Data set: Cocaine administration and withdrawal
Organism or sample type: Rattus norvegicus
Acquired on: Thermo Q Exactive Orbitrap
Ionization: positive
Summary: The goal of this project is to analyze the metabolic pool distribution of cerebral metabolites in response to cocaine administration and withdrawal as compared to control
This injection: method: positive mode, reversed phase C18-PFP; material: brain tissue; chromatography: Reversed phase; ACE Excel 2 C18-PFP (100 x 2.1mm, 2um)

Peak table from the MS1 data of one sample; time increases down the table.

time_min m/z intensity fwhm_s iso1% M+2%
5.44 394.2 1.3e5 2 30 -
5.46 522.3 1.3e7 2 27 5
5.46 527.5 2.9e6 2 30 6
5.46 505.2 2.6e6 2 28 7
5.46 504.6 4.6e5 2 - -
5.46 564.1 2.0e5 2 39 23
5.46 281.3 1.6e5 2 - -
5.46 280.3 1.3e5 2 - -
5.46 594.2 1.3e5 2 - -
5.47 370.3 1.6e5 3 - -
5.51 346.2 1.2e5 2 28 -
5.52 690.1 2.3e5 16 - -
5.52 496.4 1.3e5 2 - -
5.52 401.4 1.2e5 3 40 -
5.53 396.2 3.1e5 3 27 -
5.54 594.3 9.4e6 2 33 8
5.54 599.6 2.2e6 2 34 7
5.54 577.2 1.4e6 2 38 11
5.54 576.5 3.0e5 2 - -
5.54 480.3 1.7e5 2 33 15
5.54 320.2 1.6e5 2 21 -
5.54 317.3 1.2e5 2 - -
5.55 372.1 2.4e5 2 31 -
5.62 846.5 3.2e5 24 54 21
5.63 666.4 5.4e6 2 35 8
5.63 671.6 1.4e6 2 41 10
5.63 649.2 6.6e5 2 35 8
5.63 343.0 1.3e5 2 - -
5.64 353.4 1.4e5 3 24 -
5.65 348.1 1.9e5 3 29 -
5.68 374.1 5.2e5 2 22 -
5.68 379.4 1.9e5 2 - -
5.73 378.4 3.2e5 3 - -
5.73 738.4 1.1e6 2 41 10
5.73 743.7 2.1e5 3 40 -
5.83 810.4 1.9e5 2 46 15
5.83 414.5 1.4e5 3 - -
5.85 610.3 2.8e5 5 31 14
5.85 369.4 2.3e5 6 37 -
5.85 640.1 2.1e5 6 - -
